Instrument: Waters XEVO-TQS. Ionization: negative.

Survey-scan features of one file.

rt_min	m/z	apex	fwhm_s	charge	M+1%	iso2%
4.79	282.764	1.9e6	29	-	-	-
4.79	208.099	1.5e6	16	-	-	-
4.83	293.137	8.8e6	8	-	-	-
4.83	292.881	8.7e6	8	-	-	-
4.83	293.265	8.4e6	18	-	-	-
4.83	293.201	7.8e6	10	-	-	-
4.83	293.073	7.6e6	8	-	-	-
4.83	293.393	7.0e6	8	-	-	-
4.83	293.009	7.0e6	20	-	-	-
4.83	293.329	7.0e6	18	-	-	-
4.83	292.689	6.6e6	16	-	-	-
4.83	293.585	6.2e6	8	-	-	-
4.83	292.753	6.1e6	22	-	-	-
4.83	293.457	4.9e6	24	-	-	-
4.83	292.817	4.8e6	31	-	-	-
4.83	235.763	2.5e6	14	-	-	-
4.83	235.827	2.5e6	27	-	-	-
4.83	294.418	2.5e6	20	-	-	-
4.83	207.907	2.1e6	18	-	-	-
4.83	133.301	1.8e6	16	-	-	-
4.86	292.945	6.6e6	24	-	-	-
4.86	296.979	2.9e6	31	-	-	-
4.86	207.843	1.6e6	45	-	-	-
4.89	137.080	2.9e6	27	-	-	-
4.89	234.738	2.8e6	35	-	-	-
4.89	203.552	2.6e6	84	-	-	-
4.89	218.729	2.2e6	24	-	-	-
4.89	154.627	2.1e6	33	-	-	-
4.89	207.395	1.6e6	14	-	-	-
4.93	205.986	3.9e6	33	-	-	-
4.93	206.242	2.5e6	55	-	-	-
4.93	334.822	1.7e6	14	-	-	-
4.93	233.393	1.7e6	14	-	-	-
4.96	206.050	3.9e6	29	-	-	-
4.96	294.546	3.2e6	31	-	-	-
4.96	295.570	3.1e6	29	-	-	-
4.96	123.759	2.8e6	45	-	-	-
4.96	218.793	2.1e6	20	-	-	-
4.96	296.403	1.8e6	18	-	-	-
4.96	297.619	1.7e6	10	-	-	-
5.00	95.132	5.8e6	110	-	-	-
5.00	204.001	3.4e6	33	-	-	-
5.00	207.715	2.5e6	35	-	-	-
5.00	295.763	2.1e6	20	-	-	-
5.00	154.691	1.9e6	31	-	-	-
5.00	212.774	1.9e6	29	-	-	-
5.00	283.532	1.8e6	53	-	-	-
5.00	214.951	1.6e6	16	-	-	-
5.00	296.467	1.5e6	18	-	-	-
5.03	292.625	3.1e6	16	-	-	-
5.03	207.651	2.4e6	31	-	-	-
5.03	203.424	2.4e6	41	-	-	-
5.03	236.595	2.3e6	22	-	-	-
5.03	294.610	2.1e6	29	-	-	-
5.03	172.430	2.1e6	55	-	-	-
5.03	189.784	2.0e6	20	-	-	-
5.03	275.144	1.3e6	14	-	-	-
5.06	205.602	3.7e6	31	-	-	-
5.06	203.745	3.3e6	77	-	-	-
5.06	325.601	2.9e6	31	-	-	-
5.06	234.674	2.7e6	37	-	-	-
5.06	234.610	2.5e6	55	-	-	-
5.06	234.546	2.3e6	59	-	-	-
5.06	236.339	2.2e6	27	-	-	-
5.06	235.058	2.2e6	75	-	-	-
5.06	207.459	2.1e6	37	-	-	-
5.06	276.745	2.1e6	12	-	-	-
5.06	138.105	1.9e6	14	-	-	-
5.06	313.820	1.9e6	27	-	-	-
5.06	311.579	1.9e6	31	-	-	-
5.06	207.331	1.6e6	14	-	-	-
5.10	203.873	3.4e6	75	-	-	-
5.10	236.019	3.3e6	14	-	-	-
5.10	276.681	2.8e6	37	-	-	-
5.10	292.497	2.7e6	18	-	-	-
5.10	232.561	2.6e6	75	-	-	-
5.10	234.930	2.4e6	20	-	-	-
5.10	219.113	2.2e6	63	-	-	-
5.10	338.920	1.8e6	20	-	-	-
5.13	310.810	3.3e6	61	-	-	-
5.13	223.788	2.4e6	77	-	-	-
5.13	294.802	2.3e6	35	-	-	-
5.13	218.921	2.0e6	22	-	-	-
5.13	313.564	2.0e6	43	-	-	-
5.13	255.165	2.0e6	18	-	-	-
5.13	297.684	1.7e6	18	-	-	-
5.13	311.515	1.4e6	14	-	-	-
5.17	95.324	4.5e6	29	-	-	-
5.17	204.129	3.1e6	73	-	-	-
5.17	295.955	2.8e6	8	-	-	-
5.17	203.616	2.7e6	98	-	-	-
5.17	296.019	2.5e6	10	-	-	-
5.17	233.265	2.4e6	33	-	-	-
5.17	255.037	2.2e6	18	-	-	-
5.17	213.286	2.0e6	10	-	-	-
5.17	219.049	1.9e6	33	-	-	-
5.17	169.484	1.6e6	12	-	-	-
5.20	204.065	3.8e6	63	-	-	-
5.20	203.937	2.9e6	51	-	-	-
5.20	235.122	2.6e6	24	-	-	-
5.20	297.171	2.6e6	61	-	-	-
5.20	234.802	2.4e6	61	-	-	-
5.20	94.428	2.4e6	14	-	-	-
5.20	295.058	1.9e6	18	-	-	-
5.20	312.731	1.8e6	29	-	-	-
5.23	206.178	4.0e6	75	-	-	-
5.23	123.823	3.8e6	20	-	-	-
5.23	225.133	2.8e6	18	-	-	-
5.23	312.987	2.0e6	22	-	-	-
5.23	312.795	1.9e6	12	-	-	-
5.23	277.129	1.8e6	24	-	-	-
5.23	282.828	1.7e6	16	-	-	-
5.23	219.369	1.7e6	39	-	-	-
5.27	205.538	4.1e6	45	-	-	-
5.27	154.563	2.4e6	12	-	-	-
5.27	305.111	2.2e6	16	-	-	-
5.27	277.193	2.2e6	22	-	-	-
5.30	311.322	2.8e6	14	-	-	-
5.30	304.855	2.7e6	24	-	-	-
5.30	276.937	1.9e6	16	-	-	-
5.30	219.305	1.4e6	14	-	-	-
5.34	325.473	2.9e6	12	-	-	-
5.34	288.975	2.7e6	18	-	-	-
5.34	123.631	2.3e6	43	-	-	-
5.34	232.497	1.9e6	59	-	-	-
5.34	126.065	1.9e6	22	-	-	-
5.34	224.236	1.8e6	12	-	-	-
5.37	205.922	4.4e6	65	-	-	-
5.37	204.193	3.3e6	67	-	-	-
5.37	324.705	2.8e6	29	-	-	-
5.37	288.911	2.3e6	16	-	-	-
5.37	218.857	2.3e6	16	-	-	-
5.37	203.360	2.3e6	37	-	-	-
5.37	123.695	1.6e6	37	-	-	-
5.40	206.114	3.8e6	86	-	-	-
5.44	313.435	2.8e6	14	-	-	-
5.44	234.866	2.7e6	16	-	-	-
5.44	123.951	2.4e6	18	-	-	-
5.44	223.468	2.3e6	12	-	-	-
5.44	214.823	2.0e6	16	-	-	-
5.44	233.329	1.9e6	22	-	-	-
5.44	234.482	1.8e6	18	-	-	-
5.44	126.129	1.8e6	18	-	-	-
5.47	223.916	2.9e6	31	-	-	-
5.47	293.137	2.5e6	22	-	-	-
5.51	290.960	6.8e6	12	-	-	-
5.51	291.088	5.5e6	14	-	-	-
5.51	205.730	3.7e6	73	-	-	-
5.51	291.664	3.6e6	8	-	-	-
5.51	223.404	3.1e6	39	-	-	-
5.51	203.488	2.9e6	75	-	-	-
5.51	223.596	2.8e6	47	-	-	-
5.51	313.756	2.7e6	39	-	-	-
5.51	280.843	2.4e6	14	-	-	-
5.51	292.625	2.2e6	14	-	-	-
5.51	133.301	1.5e6	12	-	-	-
5.54	291.408	7.3e6	12	-	-	-
5.54	291.024	6.5e6	14	-	-	-
5.54	290.832	6.3e6	16	-	-	-
5.54	291.536	6.2e6	10	-	-	-
5.54	291.280	6.1e6	18	-	-	-
5.54	290.704	6.1e6	12	-	-	-
5.54	290.896	6.0e6	16	-	-	-
5.54	291.152	5.7e6	14	-	-	-
5.54	291.600	5.5e6	8	-	-	-
5.54	291.344	5.4e6	14	-	-	-
5.54	291.216	5.3e6	14	-	-	-
5.54	291.472	5.1e6	10	-	-	-
5.54	205.794	3.8e6	77	-	-	-
5.54	280.715	3.3e6	14	-	-	-
5.54	281.355	3.0e6	16	-	-	-
5.54	280.779	2.5e6	18	-	-	-
5.54	234.738	1.7e6	14	-	-	-
5.57	290.768	6.9e6	14	-	-	-
5.57	277.065	3.5e6	18	-	-	-
5.57	203.809	3.2e6	71	-	-	-
5.57	317.277	3.1e6	27	-	-	-
5.57	281.163	2.8e6	16	-	-	-
5.57	313.564	2.3e6	39	-	-	-
5.57	125.809	2.0e6	18	-	-	-
5.57	312.859	1.8e6	16	-	-	-
5.61	205.474	3.2e6	69	-	-	-
5.61	280.971	2.9e6	20	-	-	-
5.61	281.099	2.9e6	16	-	-	-
5.61	280.907	2.9e6	12	-	-	-
5.61	281.035	2.6e6	12	-	-	-
5.61	123.823	2.3e6	27	-	-	-
5.61	221.483	1.9e6	20	-	-	-
5.61	292.561	1.9e6	16	-	-	-
5.64	276.809	3.7e6	16	-	-	-
5.64	61.381	3.5e6	49	-	-	-
5.64	294.482	3.2e6	45	-	-	-
5.64	304.791	3.0e6	14	-	-	-
5.64	221.739	2.6e6	24	-	-	-
5.64	123.887	2.4e6	41	-	-	-
5.64	276.745	2.3e6	29	-	-	-
5.64	124.015	2.2e6	37	-	-	-
5.64	219.241	2.0e6	16	-	-	-
5.64	312.795	2.0e6	18	-	-	-
5.64	313.115	1.7e6	20	-	-	-
5.68	205.409	3.1e6	63	-	-	-
5.68	305.047	2.9e6	16	-	-	-
5.68	223.852	2.5e6	65	-	-	-
5.68	315.613	2.0e6	37	-	-	-
5.68	292.817	2.0e6	22	-	-	-
5.71	305.111	3.2e6	8	-	-	-
5.71	234.802	3.0e6	27	-	-	-
5.71	294.546	3.0e6	27	-	-	-
5.71	305.303	2.6e6	18	-	-	-
5.71	305.431	2.6e6	18	-	-	-
5.71	223.340	2.0e6	24	-	-	-
5.71	269.253	2.0e6	12	-	-	-
5.71	313.948	1.9e6	27	-	-	-
5.74	294.802	1.4e7	10	-	-	-
5.74	295.442	1.3e7	10	-	-	-
5.74	295.506	1.3e7	12	-	-	-
5.74	294.674	1.2e7	12	-	-	-
5.74	295.634	1.0e7	12	-	-	-
5.74	295.570	9.0e6	14	-	-	-
5.74	294.610	8.2e6	10	-	-	-
5.74	295.699	5.9e6	18	-	-	-
5.74	295.763	5.9e6	12	-	-	-
5.74	295.955	5.2e6	14	-	-	-
5.74	296.147	4.9e6	16	-	-	-
5.74	296.211	4.8e6	16	-	-	-
5.74	296.019	4.8e6	16	-	-	-
5.74	295.891	4.4e6	16	-	-	-
5.74	296.275	4.2e6	18	-	-	-
5.74	304.727	3.6e6	27	-	-	-
5.74	316.637	3.4e6	37	-	-	-
5.74	296.339	3.3e6	16	-	-	-
5.74	138.105	3.0e6	53	-	-	-
5.74	124.079	2.9e6	47	-	-	-
5.74	223.660	2.8e6	37	-	-	-
5.74	223.532	2.7e6	14	-	-	-
5.74	305.239	2.6e6	29	-	-	-
5.74	180.627	2.4e6	14	-	-	-
5.74	324.705	2.3e6	8	-	-	-
5.74	313.307	2.2e6	67	-	-	-
5.74	223.980	2.1e6	57	-	-	-
5.74	226.413	1.6e6	16	-	-	-
5.78	296.083	4.1e6	12	-	-	-
5.78	316.893	4.0e6	45	-	-	-
5.78	304.983	3.3e6	10	-	-	-
5.78	304.663	3.2e6	14	-	-	-
5.78	203.680	3.1e6	65	-	-	-
5.78	317.021	2.9e6	22	-	-	-
5.78	318.686	2.3e6	22	-	-	-
5.78	281.291	2.2e6	29	-	-	-
5.78	293.265	2.1e6	14	-	-	-
5.81	304.919	3.8e6	16	-	-	-
5.81	317.085	3.1e6	33	-	-	-
5.81	94.492	2.1e6	35	-	-	-
5.81	313.435	1.9e6	18	-	-	-
5.81	125.937	1.6e6	10	-	-	-
5.85	231.088	2.8e6	16	-	-	-
5.88	61.445	6.0e6	43	-	-	-
5.88	137.656	2.9e6	45	-	-	-
5.88	269.189	2.1e6	14	-	-	-
5.88	255.293	1.9e6	31	-	-	-
5.88	118.764	1.8e6	14	-	-	-
5.91	62.213	1.2e7	104	-	-	-
5.91	283.212	8.6e6	10	-	-	-
5.91	283.020	8.4e6	16	-	-	-
5.91	282.828	7.1e6	12	-	-	-
5.91	283.084	6.6e6	12	-	-	-
5.91	283.276	6.0e6	12	-	-	-
5.91	282.892	6.0e6	10	-	-	-
5.91	283.340	5.5e6	12	-	-	-
5.91	283.596	4.7e6	8	-	-	-
5.91	283.660	4.1e6	49	-	-	-
5.91	325.345	3.5e6	92	-	-	-
5.91	327.266	3.4e6	10	-	-	-
5.91	283.468	3.4e6	16	-	-	-
5.91	137.592	3.0e6	39	-	-	-
5.91	327.074	2.5e6	12	-	-	-
5.91	283.724	2.4e6	18	-	-	-
5.91	206.818	1.8e6	18	-	-	-
5.95	282.956	1.0e7	12	-	-	-
5.95	283.148	1.0e7	12	-	-	-
5.95	283.404	7.5e6	10	-	-	-
5.95	282.700	5.4e6	16	-	-	-
5.95	283.532	4.8e6	16	-	-	-
5.95	326.946	3.0e6	10	-	-	-
5.98	309.209	1.2e7	14	-	-	-
5.98	308.825	1.0e7	20	-	-	-
5.98	316.829	3.4e6	16	-	-	-
5.98	325.665	2.7e6	43	-	-	-
5.98	316.957	2.4e6	16	-	-	-
5.98	325.922	2.0e6	16	-	-	-
6.02	308.953	1.2e7	18	-	-	-
6.02	309.273	1.1e7	14	-	-	-
6.02	308.889	1.1e7	16	-	-	-
6.02	309.337	1.0e7	16	-	-	-
6.02	137.720	3.0e6	37	-	-	-
6.02	316.445	2.8e6	33	-	-	-
6.02	137.528	2.0e6	29	-	-	-
6.05	62.021	1.4e7	108	-	-	-
6.05	308.761	1.1e7	22	-	-	-
6.05	309.081	1.1e7	16	-	-	-
6.05	309.145	1.1e7	20	-	-	-
6.05	309.465	9.1e6	16	-	-	-
6.05	309.530	8.5e6	16	-	-	-
6.05	308.697	6.3e6	18	-	-	-
6.05	309.594	5.2e6	16	-	-	-
6.05	137.784	4.9e6	22	-	-	-
6.05	309.722	4.7e6	22	-	-	-
6.05	309.786	4.3e6	16	-	-	-
6.05	309.850	3.1e6	10	-	-	-
6.05	137.400	1.7e6	18	-	-	-
6.08	309.017	9.4e6	16	-	-	-
6.08	309.401	9.2e6	16	-	-	-
6.08	299.797	7.0e6	8	-	-	-
6.08	309.658	5.1e6	14	-	-	-
6.08	308.633	4.7e6	18	-	-	-
6.08	213.094	4.7e6	33	-	-	-
6.08	309.978	2.7e6	14	-	-	-
6.12	299.669	1.4e7	8	-	-	-
6.12	299.733	8.8e6	8	-	-	-
6.12	300.117	5.0e6	12	-	-	-
6.12	427.280	5.0e6	18	-	-	-
6.12	426.960	4.6e6	10	-	-	-
6.12	426.832	3.8e6	10	-	-	-
6.12	427.088	3.0e6	8	-	-	-
6.12	137.912	2.4e6	57	-	-	-
6.15	61.893	1.4e7	126	-	-	-
6.15	226.349	3.0e6	10	-	-	-
6.15	137.848	2.6e6	29	-	-	-
6.19	212.646	4.6e6	33	-	-	-
6.19	247.353	3.5e6	8	-	-	-
6.22	247.481	4.5e6	16	-	-	-
6.22	226.670	3.7e6	49	-	-	-
6.25	61.957	1.3e7	108	-	-	-
6.25	62.341	6.5e6	69	-	-	-
6.25	169.484	6.0e6	24	-	-	-
6.25	226.606	5.0e6	20	-	-	-
6.25	212.774	4.7e6	16	-	-	-
6.25	247.737	4.2e6	12	-	-	-
6.25	227.118	4.0e6	29	-	-	-
6.25	224.428	3.7e6	45	-	-	-
6.29	322.784	1.4e7	18	-	-	-
6.29	62.085	1.3e7	96	-	-	-
6.29	322.720	1.3e7	16	-	-	-
6.29	323.552	1.3e7	18	-	-	-
6.29	62.149	1.2e7	108	-	-	-
6.29	323.488	1.1e7	22	-	-	-
6.29	61.573	1.1e7	94	-	-	-
6.29	62.277	1.0e7	88	-	-	-
6.29	322.656	9.6e6	16	-	-	-
6.29	323.681	9.4e6	14	-	-	-
6.29	61.509	8.3e6	94	-	-	-
6.29	323.809	6.5e6	14	-	-	-
6.29	179.346	5.2e6	16	-	-	-
6.29	324.001	5.2e6	12	-	-	-
6.29	212.710	4.4e6	27	-	-	-
6.32	314.204	1.4e7	10	-	-	-
6.32	314.588	1.3e7	6	-	-	-
6.32	314.396	1.2e7	10	-	-	-
6.32	440.598	1.2e7	10	-	-	-
6.32	314.460	1.2e7	12	-	-	-
6.32	314.140	1.2e7	10	-	-	-
6.32	314.524	9.6e6	10	-	-	-
6.32	314.652	9.5e6	10	-	-	-
6.32	310.106	9.2e6	12	-	-	-
6.32	310.042	9.0e6	12	-	-	-
6.32	147.326	8.9e6	29	-	-	-
6.32	442.198	8.8e6	8	-	-	-
6.32	147.390	7.7e6	14	-	-	-
6.32	182.868	6.9e6	10	-	-	-
6.32	182.804	6.5e6	29	-	-	-
6.32	182.996	6.5e6	14	-	-	-
6.32	413.258	6.2e6	8	-	-	-
6.32	413.322	6.1e6	8	-	-	-
6.32	182.676	6.1e6	8	-	-	-
6.32	182.932	5.8e6	10	-	-	-
6.32	226.734	5.6e6	18	-	-	-
6.32	213.030	5.4e6	29	-	-	-
6.32	212.902	4.2e6	47	-	-	-
6.32	277.065	3.7e6	12	-	-	-
6.36	147.198	1.3e7	20	-	-	-
6.36	174.351	1.3e7	22	-	-	-
6.36	441.814	1.3e7	8	-	-	-
6.36	413.130	7.9e6	8	-	-	-
6.36	441.942	7.4e6	8	-	-	-
6.36	225.133	7.1e6	63	-	-	-
6.36	119.020	5.6e6	14	-	-	-
6.36	225.261	5.5e6	29	-	-	-
6.36	137.336	5.5e6	14	-	-	-
6.36	276.681	5.1e6	16	-	-	-
6.36	181.203	4.8e6	27	-	-	-
6.36	118.828	4.3e6	31	-	-	-
6.36	227.246	3.8e6	31	-	-	-
6.36	227.182	3.4e6	39	-	-	-
6.39	147.006	1.4e7	41	-	-	-
6.39	147.262	1.4e7	22	-	-	-
6.39	146.622	1.4e7	24	-	-	-
6.39	146.558	1.4e7	24	-	-	-
6.39	146.814	1.3e7	24	-	-	-
6.39	135.415	1.3e7	69	-	-	-
6.39	146.878	1.2e7	47	-	-	-
